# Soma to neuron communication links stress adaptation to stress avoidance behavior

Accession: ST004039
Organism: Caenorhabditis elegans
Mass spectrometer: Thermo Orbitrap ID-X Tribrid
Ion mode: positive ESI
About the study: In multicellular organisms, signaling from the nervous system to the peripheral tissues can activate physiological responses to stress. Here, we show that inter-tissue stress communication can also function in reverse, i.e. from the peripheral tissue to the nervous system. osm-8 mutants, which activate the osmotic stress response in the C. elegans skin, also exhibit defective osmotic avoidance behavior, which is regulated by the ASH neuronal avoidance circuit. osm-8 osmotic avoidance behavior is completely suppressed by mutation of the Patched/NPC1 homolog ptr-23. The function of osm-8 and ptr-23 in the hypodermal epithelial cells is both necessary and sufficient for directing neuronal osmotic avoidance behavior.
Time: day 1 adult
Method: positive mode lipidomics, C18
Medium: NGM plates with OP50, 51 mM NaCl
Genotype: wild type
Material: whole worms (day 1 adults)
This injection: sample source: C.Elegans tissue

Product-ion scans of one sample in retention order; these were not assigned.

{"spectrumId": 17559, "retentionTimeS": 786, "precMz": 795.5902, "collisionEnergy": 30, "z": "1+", "productMz": [114.8839,146.9818,184.0737,429.9077,606.5577], "abundance": [20,39,78,18,100]}

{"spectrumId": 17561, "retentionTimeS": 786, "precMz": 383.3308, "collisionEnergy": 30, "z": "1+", "productMz": [111.1232,129.0187,244.9781,294.2509,383.3308], "abundance": [24,26,25,22,100]}

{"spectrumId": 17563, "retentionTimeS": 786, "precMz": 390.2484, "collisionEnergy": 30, "productMz": [53.0911,77.4287,100.1750,149.0233,227.9448], "abundance": [32,29,29,100,30]}

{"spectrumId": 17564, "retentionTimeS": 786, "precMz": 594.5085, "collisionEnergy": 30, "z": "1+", "productMz": [171.3856,182.7607,258.2141,355.4928,364.6851,387.7076], "abundance": [67,72,100,83,75,81]}

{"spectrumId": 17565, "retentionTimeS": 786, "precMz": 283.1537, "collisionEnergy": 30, "productMz": [51.6367,60.3405,123.2151], "abundance": [81,90,100]}

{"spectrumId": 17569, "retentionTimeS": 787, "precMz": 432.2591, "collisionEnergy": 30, "productMz": [221.7547,313.9059], "abundance": [82,100]}

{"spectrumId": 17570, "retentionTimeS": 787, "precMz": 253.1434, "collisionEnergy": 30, "productMz": [54.8718,61.4652,120.2991], "abundance": [100,86,91]}

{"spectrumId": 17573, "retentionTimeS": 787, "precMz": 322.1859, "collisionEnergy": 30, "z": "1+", "productMz": [57.8524,91.5318,136.5761,172.5839], "abundance": [89,100,88,96]}

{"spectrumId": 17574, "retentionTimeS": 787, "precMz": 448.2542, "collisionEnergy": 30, "productMz": [72.4022,92.7025,143.4252,155.4023,179.5433], "abundance": [97,86,96,89,100]}

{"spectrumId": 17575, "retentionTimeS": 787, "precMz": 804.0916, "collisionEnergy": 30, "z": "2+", "productMz": [184.0734,185.0777,186.0764,314.4229,504.3411,637.5228,721.2228,749.5005,820.5756,1586.6649], "abundance": [100,11,12,7,10,10,7,10,9,8]}

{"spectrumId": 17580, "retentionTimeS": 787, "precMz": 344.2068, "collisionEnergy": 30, "productMz": [72.8913,76.9062,106.4105,107.4016], "abundance": [76,83,100,84]}

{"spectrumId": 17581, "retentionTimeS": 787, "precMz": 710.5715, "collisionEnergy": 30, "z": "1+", "productMz": [165.8615,539.1151,625.1675,644.4460,646.2227], "abundance": [93,96,97,100,97]}

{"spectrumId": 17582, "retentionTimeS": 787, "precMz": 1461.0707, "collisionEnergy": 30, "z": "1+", "productMz": [165.1634,325.1084,589.5187,590.5223,998.7619], "abundance": [4,4,100,74,5]}

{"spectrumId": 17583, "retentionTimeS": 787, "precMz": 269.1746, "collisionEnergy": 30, "productMz": [66.0574,81.0515,93.8924,123.9831], "abundance": [96,88,95,100]}

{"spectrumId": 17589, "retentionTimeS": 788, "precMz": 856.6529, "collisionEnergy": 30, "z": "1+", "productMz": [126.0963,184.0734,236.2425,275.9891,386.9313,411.6857,510.9539], "abundance": [6,100,6,7,6,7,6]}

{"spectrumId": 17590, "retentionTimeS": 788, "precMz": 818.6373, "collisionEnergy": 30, "productMz": [137.8392,184.0729,760.5702,773.5247], "abundance": [6,100,6,6]}

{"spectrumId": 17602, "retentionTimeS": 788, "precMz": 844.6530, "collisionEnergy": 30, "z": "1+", "productMz": [146.9820,184.0732,185.0764,239.0133,254.1624,371.7076,516.3743], "abundance": [22,100,15,12,11,14,13]}

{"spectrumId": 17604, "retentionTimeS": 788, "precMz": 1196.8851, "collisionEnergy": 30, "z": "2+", "productMz": [184.0730,252.3962,396.8853,469.0835,504.3484,646.4479,809.5783,2066.7029,2361.6221], "abundance": [100,15,12,13,16,13,15,14,14]}

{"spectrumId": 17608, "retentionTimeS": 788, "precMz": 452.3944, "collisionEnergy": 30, "productMz": [71.5564,95.4001,211.9414,272.3761], "abundance": [93,99,100,95]}

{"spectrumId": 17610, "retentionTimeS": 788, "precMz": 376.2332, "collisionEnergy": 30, "productMz": [51.3327,53.3265,68.3547,88.4679,99.0438,113.0589,135.3959,173.0516,224.3609], "abundance": [93,100,91,92,91,98,89,89,97]}

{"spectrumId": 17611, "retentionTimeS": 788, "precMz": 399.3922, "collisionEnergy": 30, "productMz": [239.9772,265.9994,267.7847,394.7864], "abundance": [100,96,88,95]}

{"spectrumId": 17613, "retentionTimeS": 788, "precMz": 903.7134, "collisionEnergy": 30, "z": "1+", "productMz": [184.0730,185.0766,227.1078,302.0099,504.3429,705.3077], "abundance": [100,14,7,10,8,6]}

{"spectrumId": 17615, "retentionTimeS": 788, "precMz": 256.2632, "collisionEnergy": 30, "productMz": [55.2098,256.2641], "abundance": [23,100]}

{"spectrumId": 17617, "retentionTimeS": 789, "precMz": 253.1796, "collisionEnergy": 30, "productMz": [73.0603,96.9994,121.9553,141.9100,164.0734], "abundance": [100,96,89,88,96]}

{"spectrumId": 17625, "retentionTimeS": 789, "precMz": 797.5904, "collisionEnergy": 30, "productMz": [86.0963,184.0732], "abundance": [3,100]}

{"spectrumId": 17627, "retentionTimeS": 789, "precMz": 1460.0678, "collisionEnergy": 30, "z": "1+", "productMz": [184.0735,398.2174,589.5194,590.5223,591.5266,757.2537], "abundance": [8,7,72,100,35,6]}

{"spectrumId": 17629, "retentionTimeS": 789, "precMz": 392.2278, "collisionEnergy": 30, "productMz": [56.9261,149.0229,150.0274,167.0346,388.6803], "abundance": [15,100,60,14,18]}

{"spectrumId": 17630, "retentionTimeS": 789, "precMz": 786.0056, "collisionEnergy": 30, "productMz": [86.0962,184.0733], "abundance": [2,100]}

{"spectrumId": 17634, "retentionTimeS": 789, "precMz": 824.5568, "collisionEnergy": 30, "productMz": [124.9991,184.0731,185.0766], "abundance": [2,100,6]}

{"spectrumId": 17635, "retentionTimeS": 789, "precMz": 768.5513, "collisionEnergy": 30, "productMz": [120.1600,128.9871,354.7527,367.9436,627.5390], "abundance": [20,19,19,21,100]}
